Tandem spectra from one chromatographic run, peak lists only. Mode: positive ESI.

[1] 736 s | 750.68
709.38 100
710.38 53
711.38 52
712.38 20
713.39 9
226.95 7
685.43 5
362.92 5
750.40 5
696.36 4
158.96 4
683.43 4
693.35 4
258.92 3
631.43 3
748.86 3
710.32 3
653.31 2
419.25 2
264.96 2
482.87 2
341.22 2

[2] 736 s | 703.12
226.95 100
430.91 81
158.96 60
362.93 49
498.90 40
701.39 32
566.89 29
345.16 23
401.22 20
159.97 16
469.93 15
499.89 14
495.26 11
401.93 11
631.48 11
230.02 11
230.99 11
271.09 10
285.07 10
551.33 10
639.44 10
120.99 10

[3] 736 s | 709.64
707.13 100
495.26 63
706.14 61
663.45 60
708.13 43
226.95 34
551.33 34
439.21 31
709.51 30
496.27 26
552.33 24
265.96 21
200.96 20
664.45 19
707.49 18
440.95 15
607.39 15
440.21 14
487.37 13
497.28 12
663.62 12
705.16 12

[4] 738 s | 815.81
815.51 100
150.13 91
226.95 37
158.96 16
145.96 12
685.42 11
151.12 11
352.92 10
276.22 10
135.10 10
152.13 9
430.91 9
812.36 8
271.12 8
311.93 8
485.29 8
186.12 8
686.43 8
741.93 8
542.73 7
343.35 7
230.93 7

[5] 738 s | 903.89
226.95 100
634.87 51
903.56 36
430.91 32
362.92 30
227.96 16
566.90 14
770.84 14
294.94 12
209.05 11
469.94 11
564.28 11
359.90 11
407.08 11
239.15 10
241.14 10
266.97 10
335.18 9
498.90 9
702.85 9
221.09 9
245.10 9

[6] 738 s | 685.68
685.43 100
683.43 5
429.09 5
430.08 3
355.07 2
341.02 1
221.08 1
359.03 1
431.08 1
225.04 1
226.95 1
400.98 1
342.02 1
267.00 1
281.05 1
147.06 1
149.04 1

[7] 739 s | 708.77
495.26 100
708.51 78
663.45 70
551.32 58
496.27 36
664.45 33
439.20 27
607.39 22
707.14 17
552.33 14
706.12 13
440.20 12
497.27 11
665.45 11
608.39 10
383.14 7
553.34 5
705.12 4
441.21 4
666.46 3
705.42 3
289.10 3

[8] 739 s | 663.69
663.45 100
495.26 78
439.20 60
496.27 49
226.95 37
551.33 35
440.20 33
607.38 22
362.92 21
608.38 16
383.14 15
307.10 12
420.87 11
456.86 10
621.36 10
384.14 9
467.24 9
661.40 9
383.61 9
363.93 8
326.87 8
392.94 8

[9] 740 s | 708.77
708.69 100
663.62 72
495.39 71
664.62 32
551.46 29
496.39 20
439.31 17
552.47 13
607.54 11
665.63 6
705.31 6
440.32 5
608.55 5
706.31 4
497.39 4
553.47 3
383.24 3
609.55 2
666.63 2

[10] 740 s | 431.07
227.01 100
429.42 23
159.00 22
429.39 16
228.00 15
415.35 12
295.01 11
363.01 11
131.05 7
428.84 7
431.30 7
157.03 6
428.37 6
429.29 6
365.27 6
226.03 6
248.96 6
431.37 6
130.02 5
184.92 5
431.43 5
294.23 5

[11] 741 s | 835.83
173.12 100
227.01 42
567.03 17
363.01 15
159.00 14
703.04 13
635.04 13
431.02 11
176.19 10
686.60 9
568.02 8
174.12 8
295.01 8
771.67 7
198.02 6
499.02 6
171.10 6
295.04 5
324.98 5
516.03 5
410.05 5
413.45 5

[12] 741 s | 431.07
227.01 100
159.00 23
429.43 14
228.01 8
371.31 5
363.02 5
431.38 5
431.32 4
320.93 4
295.01 4
311.37 4
160.03 4
431.23 4
210.84 4
183.19 3
84.17 3
429.30 3
429.48 3
229.01 3
309.35 3
136.15 3
428.34 3

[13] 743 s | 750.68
709.38 100
711.38 45
710.38 41
712.38 23
685.43 6
686.44 3
713.38 3
750.40 3
693.34 2

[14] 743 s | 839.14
173.08 100
226.95 78
158.96 36
430.91 26
566.89 21
634.87 19
174.08 18
498.90 16
362.93 15
838.82 13
702.86 12
771.48 12
772.47 11
294.93 10
605.92 8
175.12 8
685.44 8
771.90 7
499.89 7
159.97 7
567.91 7
174.13 6

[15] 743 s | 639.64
639.41 100
569.31 13
362.92 9
226.96 7
286.68 6
591.29 6
107.96 6
469.95 6
636.67 6
283.25 5
569.35 5
559.91 5
69.29 5
163.00 5
159.97 5
288.08 5
376.83 5
265.96 5
295.29 5
239.96 5
432.92 5
559.27 5

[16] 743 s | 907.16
226.95 100
245.10 52
362.92 40
498.90 28
770.85 25
566.89 23
702.86 21
903.57 21
838.83 17
430.91 17
634.87 15
904.57 12
243.09 12
244.12 12
246.15 12
213.14 11
241.19 11
243.95 11
300.07 10
499.91 10
428.90 9
763.37 9

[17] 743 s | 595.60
595.38 100
158.96 17
362.93 16
226.95 13
283.32 11
593.24 11
284.30 10
593.35 10
492.54 10
294.94 9
348.05 8
254.12 8
470.25 8
338.11 7
595.87 7
109.10 7
265.96 7
129.99 7
186.89 7
268.13 7
282.32 7
213.18 7

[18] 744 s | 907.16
226.95 100
362.92 59
430.91 45
903.56 32
634.88 30
702.85 26
498.90 25
904.56 21
158.96 20
566.88 20
245.10 15
771.85 14
241.07 13
905.57 11
555.79 10
149.05 10
276.24 10
312.33 9
242.29 9
244.17 9
243.08 9
294.94 9

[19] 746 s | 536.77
536.57 100
284.29 24
401.92 18
226.95 17
453.80 15
413.64 11
318.79 11
122.10 11
425.15 11
187.94 11
257.27 11
338.15 10
535.26 10
468.20 10
507.30 10
184.21 9
299.06 9
439.29 9
481.26 9
97.10 9
227.95 9
336.92 9

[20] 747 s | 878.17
217.11 100
226.95 79
265.96 25
605.90 21
362.94 17
219.10 16
294.94 15
227.96 13
834.28 12
741.87 12
676.87 11
215.12 11
469.92 11
494.56 10
812.01 10
107.97 10
702.86 10
740.83 9
378.89 9
430.91 9
523.59 9
165.01 9

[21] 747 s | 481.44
481.26 100
413.26 9
442.30 9
441.30 7
173.38 7
197.98 6
442.23 6
479.37 6
479.20 6
435.37 5
409.15 5
481.53 5
265.96 5
213.03 5
419.23 5
478.78 5
478.37 5
254.27 4
295.55 4
479.53 4
129.98 4
307.98 4

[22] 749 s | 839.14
226.95 100
566.89 42
702.87 40
362.93 28
430.91 25
498.90 20
634.88 18
770.85 17
294.94 15
158.96 14
227.95 13
771.47 10
836.46 9
159.97 8
704.85 8
583.28 8
712.39 7
174.08 7
567.89 7
431.90 7
281.09 7
383.32 7

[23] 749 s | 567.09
226.95 100
362.92 73
430.91 57
158.96 56
363.92 28
294.93 22
431.91 16
523.56 15
522.57 13
282.33 12
141.03 10
140.82 9
511.56 9
90.97 9
295.94 9
500.03 8
296.94 8
567.48 8
364.93 8
184.92 8
229.97 8
102.28 7

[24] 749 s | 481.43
481.26 100
226.95 10
441.30 9
78.54 7
232.14 6
442.29 6
195.03 5
391.20 5
439.15 5
327.29 5
346.89 5
243.94 5
348.72 5
349.18 5
479.27 5
156.95 4
362.92 4
481.56 4
188.10 4
226.98 4
481.39 4

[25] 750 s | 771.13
226.95 100
771.49 98
566.89 50
498.90 48
430.91 38
158.96 22
702.86 17
499.90 12
227.96 10
768.52 10
362.93 10
253.18 9
431.92 9
350.87 9
454.95 8
108.08 8
740.34 8
294.94 8
90.98 8
567.89 8
420.95 7
768.43 7

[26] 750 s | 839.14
226.95 100
566.89 34
702.87 30
362.93 25
158.96 22
227.96 17
634.88 15
498.90 13
430.91 12
771.52 9
567.90 8
770.85 8
294.94 7
431.91 7
432.91 6
771.47 5
299.09 5
635.89 5
547.82 5
118.69 5
705.62 5
568.88 5

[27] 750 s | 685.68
683.43 100
685.43 60
226.95 25
200.95 16
158.96 15
375.06 12
525.29 11
505.00 11
221.11 10
230.11 10
328.98 10
260.89 9
280.88 9
297.27 9
420.26 9
213.95 9
227.96 9
265.97 9
270.97 9
460.93 9
650.42 9
674.95 9

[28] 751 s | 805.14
226.95 100
498.89 29
634.89 24
566.89 23
265.97 23
362.93 21
702.86 21
430.91 18
673.88 14
294.93 13
802.51 13
158.96 13
702.95 11
770.85 11
243.94 10
499.92 10
669.23 10
523.61 10
599.07 10
563.83 9
447.88 9
594.83 9

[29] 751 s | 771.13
227.03 100
499.08 55
431.07 48
567.10 30
635.11 22
363.06 20
159.02 15
703.11 15
771.14 9
108.12 7
636.11 7
501.08 7
770.85 5
91.01 5
279.33 5
432.08 5
444.26 4
244.03 4
295.29 4
367.10 4
568.11 4
310.12 4

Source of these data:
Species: Cyanobacteria
MS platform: maXis
Preparation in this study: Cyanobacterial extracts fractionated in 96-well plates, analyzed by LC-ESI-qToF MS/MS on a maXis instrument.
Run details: method: LC-ESI-qToF MS/MS, maXis
Title: Cyanobacteria
MassIVE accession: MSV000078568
